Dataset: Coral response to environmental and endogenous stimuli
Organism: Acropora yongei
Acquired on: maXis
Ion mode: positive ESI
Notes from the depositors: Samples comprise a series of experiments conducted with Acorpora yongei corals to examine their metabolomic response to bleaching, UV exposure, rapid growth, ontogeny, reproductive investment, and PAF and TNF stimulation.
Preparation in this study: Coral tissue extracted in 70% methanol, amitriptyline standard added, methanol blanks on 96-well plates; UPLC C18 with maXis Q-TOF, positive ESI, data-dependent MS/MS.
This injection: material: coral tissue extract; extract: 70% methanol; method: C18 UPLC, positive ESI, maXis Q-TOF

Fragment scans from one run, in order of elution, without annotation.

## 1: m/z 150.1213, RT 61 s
136.103/120 135.103/999 134.942/208 134.096/173 121.084/75 120.082/444 119.064/61 108.081/76 107.072/109 106.065/71 93.059/101

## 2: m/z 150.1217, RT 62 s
148.105/76 136.128/40 136.111/108 135.104/999 134.944/94 134.096/280 122.092/148 120.082/114 119.066/92 118.067/108 117.067/92 116.933/89 106.067/99 104.009/177 96.086/123

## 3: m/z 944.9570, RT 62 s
944.968/999 942.906/338 942.741/369 940.726/307 843.682/522 825.885/461 738.689/354 641.336/661 485.905/261 185.224/630

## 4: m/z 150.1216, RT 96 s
148.112/181 136.891/74 136.106/306 135.102/999 134.944/158 134.150/46 134.097/538 120.077/290 116.930/117 115.002/130 108.904/105 108.081/105 107.086/127 95.069/120 91.060/176

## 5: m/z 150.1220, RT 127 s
136.105/184 136.037/118 135.103/999 134.937/95 134.097/440 121.081/101 120.079/93 119.075/103 118.065/83 107.076/132 105.061/81

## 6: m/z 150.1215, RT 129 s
143.980/107 136.168/49 136.105/118 135.104/999 134.097/628 130.929/54 121.082/201 120.076/127 118.065/101 117.075/163 108.081/87 107.049/110 93.075/107

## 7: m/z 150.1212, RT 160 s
137.005/42 136.108/235 135.104/999 134.941/137 134.095/437 128.024/85 121.084/100 120.081/220 119.934/50 119.075/125 116.926/127 107.068/130 106.067/165

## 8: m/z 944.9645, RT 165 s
922.861/409 832.845/567 761.990/862 747.822/681 737.917/999 732.823/681 714.891/363 684.002/885 644.911/658 605.729/635

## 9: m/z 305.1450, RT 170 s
303.149/446 289.173/438 286.923/469 263.000/484 245.901/423 241.051/369 229.989/308 217.037/999 212.977/415 203.023/400 199.025/508 196.917/331 194.070/292 193.012/369 181.958/546 172.890/415 166.007/615 139.032/354 138.936/492 138.088/331 130.995/323 127.037/400

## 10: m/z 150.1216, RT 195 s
150.125/152 137.890/41 137.092/45 136.108/174 135.104/999 134.160/20 134.096/420 122.100/51 121.084/53 120.080/177 116.969/67 115.053/65 108.989/67 107.088/51 107.070/68 105.067/66 104.008/66 94.060/60 93.069/42 93.054/45 91.055/20

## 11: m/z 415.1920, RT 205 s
328.103/168 322.911/153 289.088/128 285.846/116 252.992/113 248.022/138 245.066/116 244.935/123 241.945/143 232.953/133 221.108/131 219.100/999 199.076/155 197.123/141 193.120/136 180.929/150 161.098/126 156.880/136 151.020/126 143.003/160 125.992/131 112.998/195

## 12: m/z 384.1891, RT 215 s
362.956/851 341.224/756 318.922/675 312.909/891 311.959/770 311.190/783 295.038/702 293.140/905 283.131/878 267.217/688 267.103/702 264.080/743 263.101/756 248.929/972 237.073/729 217.127/999 217.066/648 200.201/756 195.012/648 163.021/743 144.071/878 133.081/702

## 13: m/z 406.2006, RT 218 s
394.853/701 389.207/688 367.118/896 347.201/701 345.165/688 343.020/999 341.143/844 330.172/869 304.006/740 273.930/662 266.118/740 263.062/649 262.994/896 252.192/934 251.068/714 230.074/844 205.131/792 205.082/714 185.059/831 177.129/636 144.073/818 93.073/714

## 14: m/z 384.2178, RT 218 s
369.138/49 355.107/55 347.075/45 319.074/59 292.918/52 259.943/45 242.007/55 228.083/55 223.142/48 207.093/52 205.130/999 197.076/46 195.083/50 184.145/50 183.148/164 179.036/45 178.118/215 162.914/60 156.134/85 151.116/55 119.043/49 97.992/46

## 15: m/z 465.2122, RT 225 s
448.236/623 432.202/634 393.216/999 375.202/634 374.103/484 367.073/527 307.067/623 287.136/537 281.138/591 267.903/612 267.138/527 260.229/591 260.136/484 251.078/516 234.036/730 233.096/730 231.044/720 225.075/709 209.048/537 185.045/688 175.043/527 147.082/569

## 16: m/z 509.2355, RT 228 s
473.288/514 473.024/429 438.246/420 437.232/999 421.217/420 396.698/644 328.889/663 328.788/458 316.895/598 307.091/514 279.109/598 276.906/420 275.120/411 269.070/607 267.118/626 238.044/570 233.157/532 223.094/429 202.899/551 169.104/570 162.115/476 140.074/467

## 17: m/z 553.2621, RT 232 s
551.305/817 551.212/621 550.231/621 537.260/719 481.270/646 475.275/780 470.242/646 428.319/670 379.334/634 344.113/670 321.124/719 312.075/731 298.174/804 286.059/621 267.123/731 267.090/828 264.083/999 257.106/646 251.160/768 222.132/634 118.087/658 115.958/695

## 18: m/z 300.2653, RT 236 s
264.241/172 263.733/210 257.068/130 235.165/159 217.037/156 211.065/159 209.151/130 159.119/136 159.082/134 157.025/168 155.024/141 155.001/130 146.030/134 142.979/136 141.147/284 140.142/999 140.077/159 131.025/136 130.063/127 123.116/152 112.131/150 109.067/127

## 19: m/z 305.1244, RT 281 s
276.114/590 253.135/636 246.120/481 245.115/999 244.129/536 240.023/472 215.991/863 206.095/599 198.010/599 177.034/672 176.000/554 171.053/554 160.127/472 158.111/563 154.944/508 145.069/508 140.074/581 139.072/472 132.089/454 125.062/463 120.057/500 116.001/445

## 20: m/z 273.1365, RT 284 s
253.068/534 244.131/999 238.005/441 235.128/968 233.008/488 230.914/441 213.986/457 212.156/465 206.984/511 206.112/550 200.866/426 199.959/573 199.042/519 193.071/426 182.985/534 176.090/480 158.925/480 155.083/488 121.064/418 117.962/434 107.087/457 95.049/426

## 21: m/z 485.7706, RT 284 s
483.276/833 483.245/666 479.038/714 471.277/714 465.034/642 431.288/630 430.299/856 420.662/725 415.259/725 413.293/690 412.280/725 387.215/654 384.857/666 383.367/749 319.156/701 288.916/999 288.044/749 235.143/738 219.099/856 201.106/654 194.087/856 118.085/773

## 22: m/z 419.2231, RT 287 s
403.235/83 388.904/53 359.143/70 315.105/67 301.181/57 290.037/52 261.077/60 259.145/60 243.093/53 241.078/53 239.125/112 223.112/76 222.117/192 221.113/999 203.111/70 203.040/69 181.128/65 160.084/53 153.057/51 123.040/60 117.068/54 107.970/57

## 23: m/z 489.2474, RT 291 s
447.226/462 428.322/455 428.186/432 383.254/432 373.176/611 366.197/537 356.892/455 327.217/425 321.079/477 315.145/894 297.058/477 292.269/485 271.096/462 259.085/470 241.142/999 224.998/500 203.205/440 165.127/440 159.041/447 136.061/417 106.061/455 97.062/447

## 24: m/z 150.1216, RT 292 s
147.097/37 138.092/46 136.108/183 135.104/999 135.049/28 134.991/36 134.096/638 133.939/40 133.081/34 132.076/47 122.093/34 121.091/38 120.080/187 119.073/36 117.070/36 108.080/91 108.013/45 107.088/61 107.075/74 106.066/80 105.051/31 93.090/56

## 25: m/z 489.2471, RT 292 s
411.133/553 405.227/409 399.212/424 375.239/598 373.176/894 353.104/409 317.147/439 315.135/863 291.901/439 273.029/507 271.181/462 257.073/401 251.166/477 250.167/689 241.140/999 211.145/431 210.106/409 199.082/545 189.068/454 155.016/462 133.102/409 128.037/500

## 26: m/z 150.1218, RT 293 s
148.110/22 136.107/172 135.104/999 134.096/474 132.076/24 121.081/43 120.081/231 119.072/24 118.063/48 117.067/29 108.081/24 107.951/20 107.073/67 106.064/47 104.050/26 103.056/22 95.069/25 93.065/33 91.054/27

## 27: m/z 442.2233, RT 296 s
440.262/207 403.086/145 400.238/145 385.037/186 382.215/180 347.154/153 343.116/147 326.124/158 281.102/183 267.103/139 241.899/147 227.069/270 226.070/999 208.057/213 205.034/150 201.109/150 183.120/142 175.043/177 148.056/147 147.126/207 131.089/142 115.072/142

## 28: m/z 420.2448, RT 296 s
248.000/109 236.901/107 233.148/123 229.085/118 218.152/110 204.090/238 195.059/122 193.043/129 187.076/138 186.076/290 170.949/103 168.065/210 166.996/129 144.065/425 138.054/999 136.931/116 126.053/301 122.060/114 120.137/131 99.063/109 98.061/148 96.043/114

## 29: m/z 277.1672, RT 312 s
233.085/163 219.049/166 218.908/151 212.058/197 210.949/151 197.054/179 192.883/148 186.092/157 176.955/160 153.072/176 142.019/166 139.066/145 137.057/999 137.027/200 135.079/163 133.021/228 131.087/173 127.004/148 119.082/154 117.066/194 108.092/160 105.067/185

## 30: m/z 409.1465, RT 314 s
359.234/850 322.010/999 293.068/729 277.181/824 267.021/689 256.904/702 254.070/783 242.140/878 239.087/689 227.047/878 225.007/756 197.079/689 179.100/783 156.063/716 147.077/824 145.098/689 137.064/850 133.111/756 131.086/756 119.049/850 109.104/864 98.979/756

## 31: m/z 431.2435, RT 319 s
414.198/544 385.928/655 355.006/899 348.174/544 327.170/578 325.164/522 305.131/600 233.121/511 221.151/578 213.055/522 210.963/533 197.140/655 190.087/600 154.019/688 144.088/600 140.987/633 133.026/722 120.089/655 119.080/511 111.119/999 111.081/544 109.035/522

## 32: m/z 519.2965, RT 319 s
516.353/746 491.295/879 461.269/986 423.066/773 416.245/972 395.993/919 370.152/719 359.176/972 340.335/733 318.915/786 297.051/759 281.188/800 277.151/800 238.094/719 203.177/733 197.065/786 191.143/786 179.039/773 165.129/999 163.069/746 155.110/813 107.966/959

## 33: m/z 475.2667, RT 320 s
457.289/789 455.389/710 419.251/789 409.190/999 394.659/736 390.161/762 389.151/710 383.904/946 373.164/789 321.100/696 295.071/736 286.189/710 267.138/815 202.012/841 197.134/670 193.128/894 190.095/736 165.098/867 148.090/670 125.095/696 121.097/881 107.014/802

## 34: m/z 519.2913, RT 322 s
471.239/723 444.847/868 403.238/736 371.218/697 370.673/697 359.207/881 351.181/815 337.217/802 326.246/683 308.170/776 300.149/999 275.075/789 236.127/776 228.047/815 223.026/763 213.826/710 194.956/697 175.146/736 139.115/828 112.992/841 109.098/776 104.117/723

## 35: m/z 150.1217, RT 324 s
148.113/74 138.091/27 137.109/30 136.108/122 135.104/999 134.096/558 122.089/30 121.085/33 120.080/226 117.068/28 116.050/29 110.062/22 109.104/29 108.902/22 108.073/23 107.071/28 106.065/68 105.068/27 100.951/29 93.069/30 91.053/28 90.977/29

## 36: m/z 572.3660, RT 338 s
570.379/999 569.877/755 569.374/884 569.276/358 557.260/465 529.377/381 513.870/412 467.250/404 438.989/442 434.883/389 403.194/412 385.185/458 335.225/366 334.886/374 304.895/358 293.058/435 273.140/412 272.089/427 253.113/374 141.091/465 107.972/473 107.086/473

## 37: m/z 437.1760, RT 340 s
435.273/490 354.152/536 352.199/508 347.290/672 345.253/563 337.250/481 304.120/781 303.122/999 293.228/445 283.097/654 268.131/481 243.116/445 223.079/454 195.094/500 183.034/508 165.070/636 163.039/518 136.057/508 125.098/572 121.062/463 117.998/536 107.012/490

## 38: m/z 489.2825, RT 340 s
475.286/662 455.355/787 420.862/799 407.284/637 397.245/624 393.245/674 366.234/637 359.215/749 356.921/687 331.181/737 311.122/637 307.105/649 305.176/749 304.152/899 292.149/687 283.067/699 282.210/999 261.048/674 242.146/774 229.091/712 161.095/649 149.143/812

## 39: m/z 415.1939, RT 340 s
413.246/76 329.131/73 313.133/65 296.259/60 295.191/64 275.088/73 273.107/66 262.059/63 234.085/64 227.056/64 222.901/63 181.953/67 179.102/64 157.102/85 156.947/68 135.081/251 133.033/71 120.088/143 119.085/999 111.049/79 107.084/122 103.051/122

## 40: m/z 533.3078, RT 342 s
475.254/574 473.220/999 453.259/443 448.349/487 395.102/634 392.314/547 383.168/452 379.050/504 349.214/452 331.120/452 329.243/469 304.888/521 289.109/434 272.151/478 262.978/452 231.128/530 230.101/469 194.936/426 163.077/452 147.070/452 131.086/513 104.103/478

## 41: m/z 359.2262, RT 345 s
340.304/611 332.119/894 299.149/596 279.155/626 269.890/865 261.093/507 252.862/790 252.087/611 251.118/626 250.945/522 239.101/999 234.901/626 215.029/552 213.119/567 211.142/641 207.078/865 147.074/894 145.092/596 133.062/835 129.066/715 123.084/805 96.084/596

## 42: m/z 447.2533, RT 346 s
445.273/198 439.113/134 361.231/156 321.874/158 319.241/136 292.917/146 271.960/148 271.098/161 264.073/148 263.061/178 254.152/188 253.141/131 235.127/999 203.066/131 199.148/136 198.099/153 174.085/131 172.013/134 129.995/148 126.090/141 126.027/131 99.044/151

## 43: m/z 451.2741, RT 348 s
420.859/128 405.199/128 393.262/187 371.214/137 326.263/999 309.097/147 281.269/170 273.902/135 236.151/142 227.140/125 222.227/140 213.090/182 203.041/144 184.074/473 135.005/133 133.980/140 126.005/144 124.995/163 123.041/140 104.109/246 95.082/125 86.095/142

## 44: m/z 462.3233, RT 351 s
414.234/169 393.277/199 378.311/166 377.187/147 374.180/164 347.272/145 338.937/166 338.908/150 336.115/186 323.179/164 282.167/180 256.232/147 251.144/142 235.094/161 226.014/224 225.007/186 178.111/164 133.060/180 132.101/458 105.115/194 104.107/999 101.097/213

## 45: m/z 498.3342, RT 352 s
496.315/154 414.161/164 409.227/154 377.788/175 328.327/170 327.308/250 326.305/687 323.233/148 312.180/143 282.063/164 266.286/272 239.038/175 226.966/140 220.935/145 207.122/137 184.071/396 181.015/132 159.119/145 138.126/156 125.002/132 117.071/178 104.107/999

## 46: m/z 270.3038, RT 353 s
259.075/999 254.111/533 253.157/586 253.069/639 242.933/573 241.190/613 234.844/719 227.152/786 222.076/706 211.036/626 206.899/533 198.955/639 186.100/599 180.967/653 177.159/826 175.038/533 165.019/760 162.072/639 156.957/599 154.942/639 147.029/560 118.967/693

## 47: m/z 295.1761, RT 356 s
242.127/263 221.181/156 172.043/162 165.070/159 162.110/253 162.069/256 153.042/195 147.113/224 146.051/175 138.063/535 137.058/999 135.079/198 125.062/185 123.987/178 120.085/165 117.959/289 114.916/211 113.011/175 111.045/172 109.071/276 109.063/165 107.088/195

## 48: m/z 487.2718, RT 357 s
485.419/456 447.150/464 423.095/448 405.303/464 401.198/464 397.202/472 365.164/567 352.903/432 342.051/472 315.192/456 303.163/527 247.111/464 216.119/479 203.049/472 193.118/456 184.075/999 182.101/448 179.095/512 176.074/424 158.966/439 135.007/432 104.105/504

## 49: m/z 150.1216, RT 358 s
148.105/21 138.090/21 136.106/135 135.104/999 134.096/561 133.079/26 124.078/22 122.100/36 121.083/40 120.079/245 119.070/20 118.064/44 109.087/22 108.081/34 107.077/33 103.054/28 93.070/22 93.057/22 92.060/22 91.053/20

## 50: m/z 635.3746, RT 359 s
573.313/376 540.484/357 533.699/474 467.251/422 451.203/370 428.070/357 427.173/357 417.216/396 405.667/467 344.101/428 328.676/363 320.253/357 319.085/350 312.053/344 307.210/344 268.115/376 228.101/389 195.136/363 193.154/487 184.073/999 158.961/383 107.965/435

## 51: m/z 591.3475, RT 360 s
588.292/725 579.348/876 562.349/835 547.279/739 513.291/712 470.193/753 468.223/822 455.716/999 410.879/780 393.301/822 363.171/712 312.039/794 297.143/739 283.073/863 268.050/822 263.101/890 235.030/753 225.000/808 212.127/808 191.100/986 158.963/753 153.092/753

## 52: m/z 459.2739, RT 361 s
423.246/630 397.313/582 390.370/533 373.080/553 342.081/524 298.139/514 295.208/601 287.157/999 277.221/630 247.098/562 210.966/524 205.156/533 197.160/572 195.114/514 184.069/543 173.095/582 155.145/621 136.119/533 133.102/601 118.098/611 107.966/747 104.119/834

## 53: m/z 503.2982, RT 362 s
445.245/687 443.249/999 371.080/701 350.074/714 324.014/778 317.172/765 290.057/765 279.017/714 253.151/739 225.162/739 218.128/687 202.103/687 196.119/804 192.944/714 184.072/960 177.089/674 173.092/739 152.054/921 150.054/753 121.064/687 104.108/674 95.084/701

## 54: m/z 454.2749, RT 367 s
381.200/184 366.201/173 349.248/224 349.213/246 313.272/999 312.262/181 311.259/215 282.278/535 274.158/218 257.250/360 239.234/272 190.082/187 185.067/173 179.074/204 169.089/170 156.108/198 138.128/170 137.129/173 135.079/204 125.134/173 123.118/266 117.095/170

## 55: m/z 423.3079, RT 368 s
364.272/326 363.267/999 359.192/143 337.221/156 305.037/140 298.118/143 278.189/159 258.198/143 241.066/167 223.148/236 221.142/164 213.161/183 210.155/143 209.123/143 185.127/143 183.117/146 159.118/167 158.103/143 157.100/779 155.083/154 126.037/156 125.000/143

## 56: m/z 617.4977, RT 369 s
478.255/33 437.206/40 403.170/38 335.232/34 322.255/56 321.258/204 320.310/41 320.255/999 320.206/49 319.243/52 319.230/33 319.110/34 318.241/101 317.213/33 262.926/36 245.109/33 196.105/32 190.928/33 184.071/61 142.934/42 107.965/42 76.023/40

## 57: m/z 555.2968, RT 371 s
308.165/21 307.163/88 290.155/147 289.154/999 251.102/32 234.093/31 233.091/218 177.028/41

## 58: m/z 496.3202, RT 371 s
496.319/44 436.263/49 423.211/61 380.885/47 377.804/50 374.061/48 354.175/52 313.267/106 313.155/45 302.028/57 268.089/45 264.064/70 261.074/45 257.140/44 234.101/50 189.164/51 188.079/50 184.073/999 137.094/54 125.000/197 107.049/53 105.108/46

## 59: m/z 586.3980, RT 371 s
574.787/25 536.909/27 483.173/27 449.324/25 421.145/26 411.230/26 378.740/25 347.187/26 336.188/26 323.125/30 322.259/35 321.255/190 321.169/26 320.255/999 319.231/34 318.242/94 313.165/30 306.099/30 289.151/158 288.923/31 209.152/31 184.077/42

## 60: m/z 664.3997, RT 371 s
662.439/633 646.403/999 611.366/722 518.309/677 449.257/633 439.924/599 424.709/633 420.736/644 398.214/644 373.153/677 368.279/644 359.211/688 298.920/677 289.148/677 283.117/644 276.162/644 235.030/655 184.071/777 175.003/666 116.065/811 107.088/699 104.109/677

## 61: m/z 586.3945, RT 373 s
545.311/133 518.313/168 489.690/182 460.257/204 459.253/241 455.746/151 454.205/137 334.889/142 322.289/151 321.261/337 320.254/999 319.896/144 318.238/430 317.207/226 307.161/179 289.159/215 253.090/186 250.079/157 184.070/135 181.079/137 146.978/137 104.108/377

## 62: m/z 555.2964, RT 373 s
519.326/67 515.301/43 503.269/47 478.341/40 464.348/41 459.248/66 437.211/40 364.109/44 308.160/43 307.162/125 292.186/42 291.163/56 290.156/83 289.151/999 280.258/41 233.091/254 184.073/52 177.029/65 147.077/45 146.983/39 137.022/44 104.107/47

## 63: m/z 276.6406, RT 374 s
269.176/403 224.094/411 210.963/411 192.999/403 184.072/638 179.138/437 174.070/546 171.077/411 168.962/411 167.038/495 162.948/999 158.036/579 152.042/646 137.058/420 136.931/420 133.102/437 130.997/529 116.985/470 114.998/462 112.991/613 104.106/672 104.014/537
